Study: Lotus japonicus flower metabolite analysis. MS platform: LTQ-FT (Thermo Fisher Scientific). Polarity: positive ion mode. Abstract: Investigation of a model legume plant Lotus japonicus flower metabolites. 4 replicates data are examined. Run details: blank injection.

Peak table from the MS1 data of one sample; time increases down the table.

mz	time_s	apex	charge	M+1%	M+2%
207.159	1835	4.9e4	-	-	-
459.281	1835	1.8e3	-	-	-
476.307	1836	2.0e4	1	37	-
504.338	1836	7.5e3	-	-	-
345.232	1838	2.7e3	-	-	-
324.208	1842	5.1e3	-	-	-
294.259	1851	2.8e3	-	-	-
253.219	1853	6.5e3	-	-	-
324.207	1853	5.1e3	-	-	-
207.161	1855	3.5e4	-	-	-
283.174	1858	3.4e3	-	-	-
207.161	1865	4.1e4	-	-	-
476.307	1865	1.8e3	-	-	-
285.209	1866	5.3e3	-	-	-
322.295	1867	3.5e3	-	-	-
476.307	1882	2.1e3	-	-	-
240.179	1883	1.9e4	-	-	-
294.259	1884	2.6e3	-	-	-
416.286	1887	2.7e3	-	-	-
329.236	1890	3.9e3	-	-	-
476.310	1891	1.9e3	-	-	-
392.287	1894	3.8e3	-	-	-
285.212	1895	5.8e3	-	-	-
432.279	1897	2.3e3	-	-	-
240.180	1901	2.5e4	-	-	-
285.209	1901	6.7e3	-	-	-
345.233	1902	2.8e3	-	-	-
256.174	1906	1.8e4	-	-	-
239.147	1907	1.0e4	-	-	-
520.333	1911	1.1e4	1	27	-
548.364	1911	3.9e3	-	-	-
324.208	1912	5.0e3	-	-	-
294.259	1912	2.7e3	-	-	-
240.181	1913	2.3e4	-	-	-
207.157	1914	4.4e4	-	-	-
271.187	1918	1.6e4	-	-	-
240.182	1930	1.9e4	-	-	-
329.236	1933	2.5e3	-	-	-
294.259	1936	2.6e3	-	-	-
324.208	1937	5.3e3	-	-	-
